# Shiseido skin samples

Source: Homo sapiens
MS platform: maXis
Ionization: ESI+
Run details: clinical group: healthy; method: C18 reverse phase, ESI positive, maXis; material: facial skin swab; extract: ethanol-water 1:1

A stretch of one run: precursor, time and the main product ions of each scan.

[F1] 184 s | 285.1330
mz <- c(96.083, 113.057, 134.089, 192.081, 240.913, 244.056, 248.942, 259.047, 262.095, 265.143, 269.183, 269.920, 277.091, 283.181)
intensity <- c(86, 78, 66, 79, 55, 45, 46, 71, 53, 56, 76, 100, 63, 80)

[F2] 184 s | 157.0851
mz <- c(95.085, 95.111, 96.867, 104.028, 123.081, 133.982, 134.976, 135.000, 138.988, 141.092, 142.986, 157.083)
intensity <- c(9, 5, 2, 5, 5, 6, 5, 5, 4, 9, 5, 100)

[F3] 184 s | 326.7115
mz <- c(89.062, 95.086, 123.082, 155.094, 168.103, 169.106, 211.074, 212.076, 214.109, 225.097, 237.095, 282.203, 291.098, 311.128)
intensity <- c(4, 9, 4, 4, 29, 5, 8, 4, 100, 5, 6, 5, 6, 10)

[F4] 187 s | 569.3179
mz <- c(121.042, 201.070, 259.117, 339.116, 434.031, 435.851, 481.824, 487.254, 534.249, 540.302, 551.254, 551.993, 559.527, 569.319)
intensity <- c(52, 44, 63, 50, 45, 43, 54, 45, 43, 65, 63, 57, 45, 100)

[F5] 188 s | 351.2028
mz <- c(89.060, 133.086, 160.102, 178.128, 219.149, 232.134, 269.106, 281.091, 283.177, 312.124, 339.093, 349.157, 349.189, 351.205)
intensity <- c(79, 100, 69, 75, 51, 48, 83, 38, 58, 60, 56, 43, 49, 59)

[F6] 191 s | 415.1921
mz <- c(89.059, 111.043, 129.054, 133.088, 177.117, 195.065, 219.083, 263.110, 277.096, 307.133, 392.176, 392.687, 407.207, 412.190)
intensity <- c(89, 96, 39, 42, 38, 64, 67, 38, 46, 43, 51, 41, 100, 39)

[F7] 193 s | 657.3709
mz <- c(137.067, 196.085, 387.294, 389.099, 403.203, 404.210, 404.714, 449.166, 470.123, 582.380, 619.746, 638.607, 655.679, 655.799)
intensity <- c(34, 48, 25, 32, 100, 28, 32, 28, 25, 36, 26, 25, 27, 29)

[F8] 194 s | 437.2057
mz <- c(133.086, 175.052, 207.058, 233.072, 251.080, 277.100, 321.128, 348.162, 370.171, 403.207, 403.713, 404.219, 414.200, 414.703)
intensity <- c(8, 6, 15, 19, 19, 21, 8, 9, 6, 47, 22, 8, 100, 49)

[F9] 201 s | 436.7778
mz <- c(87.088, 89.106, 131.139, 133.155, 177.206, 188.200, 232.249, 251.801, 254.278, 265.307, 280.302, 281.306, 283.328, 428.497)
intensity <- c(15, 49, 14, 100, 59, 12, 22, 13, 17, 13, 80, 12, 34, 14)

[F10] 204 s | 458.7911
mz <- c(80.076, 89.083, 133.121, 166.133, 177.161, 188.157, 199.177, 232.191, 252.233, 254.209, 283.248, 309.279, 371.321, 372.329)
intensity <- c(9, 53, 100, 14, 46, 15, 11, 17, 10, 12, 15, 17, 9, 11)

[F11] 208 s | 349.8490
mz <- c(89.083, 102.095, 124.112, 133.121, 134.124, 146.132, 155.139, 164.146, 175.143, 177.159, 221.198, 239.211, 283.250, 327.284)
intensity <- c(64, 15, 13, 100, 10, 7, 20, 8, 7, 68, 20, 8, 20, 7)

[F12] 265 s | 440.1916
mz <- c(89.061, 103.074, 133.087, 147.104, 177.113, 186.995, 214.987, 232.997, 349.002, 367.018, 409.033, 431.185, 431.683, 440.189)
intensity <- c(5, 14, 13, 8, 15, 6, 6, 7, 5, 11, 5, 18, 6, 100)

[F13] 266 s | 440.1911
mz <- c(89.060, 103.075, 104.079, 117.089, 147.104, 186.992, 214.986, 263.164, 311.028, 349.010, 367.020, 431.182, 431.687, 440.189)
intensity <- c(9, 16, 6, 11, 7, 12, 10, 8, 10, 12, 10, 32, 10, 100)

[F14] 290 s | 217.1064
mz <- c(157.085, 162.937, 175.951, 200.001, 217.104)
intensity <- c(4, 8, 6, 8, 100)

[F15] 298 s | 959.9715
mz <- c(133.081, 357.227, 424.821, 457.444, 520.283, 590.449, 816.180, 825.334, 873.787, 914.733, 925.454, 942.419, 957.000, 959.962)
intensity <- c(11, 12, 10, 9, 8, 13, 9, 8, 10, 9, 10, 13, 14, 100)

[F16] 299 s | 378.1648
mz <- c(153.160, 202.109, 209.103, 215.885, 235.145, 259.160, 331.149, 351.871, 353.365, 359.890, 360.158, 360.863, 361.178, 378.166)
intensity <- c(12, 14, 15, 12, 11, 13, 12, 11, 15, 10, 16, 11, 14, 100)

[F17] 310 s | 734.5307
mz <- c(89.063, 103.075, 117.093, 131.107, 147.102, 161.119, 177.111, 187.116, 221.141, 268.275, 287.147, 437.191, 623.358, 734.525)
intensity <- c(8, 11, 9, 5, 7, 7, 3, 3, 4, 4, 4, 5, 4, 100)

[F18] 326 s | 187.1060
mz <- c(95.087, 99.120, 113.988, 123.113, 131.995, 150.016, 151.014, 155.012, 166.794, 168.020, 173.024, 183.177, 184.179)
intensity <- c(28, 20, 19, 23, 18, 25, 28, 37, 15, 100, 57, 67, 29)

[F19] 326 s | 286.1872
mz <- c(81.065, 85.104, 95.088, 98.108, 109.101, 123.115, 131.088, 165.168, 183.176, 195.105, 252.164, 258.199, 268.158, 270.178)
intensity <- c(25, 35, 33, 24, 26, 22, 21, 22, 100, 25, 28, 33, 35, 83)

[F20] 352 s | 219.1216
mz <- c(109.100, 111.118, 140.002, 140.993, 167.045, 167.995, 171.995, 177.004, 186.003, 203.059, 204.016, 204.070, 208.111, 211.206)
intensity <- c(69, 28, 95, 44, 38, 76, 52, 28, 52, 30, 100, 26, 41, 61)

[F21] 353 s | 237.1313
mz <- c(90.974, 116.969, 167.999, 180.116, 202.960, 204.020, 222.030)
intensity <- c(27, 7, 22, 35, 28, 100, 42)

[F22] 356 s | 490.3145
mz <- c(81.069, 103.079, 107.087, 147.101, 179.118, 194.122, 266.184, 454.942, 455.018, 469.234, 487.803, 488.051, 488.333, 490.309)
intensity <- c(5, 9, 6, 7, 5, 9, 6, 5, 6, 6, 14, 6, 11, 100)

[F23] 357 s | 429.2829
mz <- c(177.112, 191.128, 199.138, 275.190, 287.151, 351.119, 387.149, 387.325, 405.158, 409.154, 411.263, 423.172, 427.255, 429.279)
intensity <- c(4, 3, 5, 3, 4, 4, 5, 3, 11, 4, 24, 5, 9, 100)

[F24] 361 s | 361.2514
mz <- c(95.024, 95.082, 96.087, 100.043, 157.104, 167.045, 192.140, 225.128, 271.842, 281.175, 301.211, 318.877, 322.878, 361.249)
intensity <- c(16, 22, 22, 18, 24, 22, 20, 22, 21, 16, 16, 20, 22, 100)

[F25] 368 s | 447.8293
mz <- c(76.038, 211.206, 280.188, 286.237, 287.239, 298.206, 316.216, 324.188, 334.223, 342.196, 343.200, 344.196, 360.204, 445.262)
intensity <- c(27, 19, 5, 100, 23, 29, 30, 12, 14, 47, 8, 5, 26, 7)

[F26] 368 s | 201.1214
mz <- c(95.085, 99.948, 109.102, 113.993, 123.120, 150.014, 159.968, 165.044, 168.017, 180.996, 181.108, 190.112, 193.194)
intensity <- c(20, 19, 67, 37, 21, 15, 15, 26, 100, 5, 23, 29, 28)

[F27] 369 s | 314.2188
mz <- c(109.103, 125.137, 149.076, 211.209, 212.208, 234.085, 266.122, 271.133, 279.219, 286.236, 289.927, 298.209, 303.184, 314.222)
intensity <- c(40, 49, 33, 100, 21, 18, 23, 50, 29, 90, 29, 90, 22, 53)

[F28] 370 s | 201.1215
mz <- c(95.085, 117.094, 140.958, 150.006, 159.974)
intensity <- c(89, 72, 100, 68, 90)

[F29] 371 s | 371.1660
mz <- c(112.117, 129.056, 213.018, 219.212, 247.138, 281.099, 299.257, 311.277, 321.143, 351.145, 353.194, 353.238, 360.213, 371.165)
intensity <- c(5, 5, 7, 5, 6, 5, 8, 5, 5, 7, 6, 5, 6, 100)

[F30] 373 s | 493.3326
mz <- c(89.059, 103.076, 117.089, 131.114, 147.115, 191.130, 225.064, 251.187, 255.231, 271.132, 309.279, 311.208, 331.168, 375.231)
intensity <- c(39, 83, 100, 35, 30, 47, 31, 39, 40, 55, 47, 34, 35, 31)
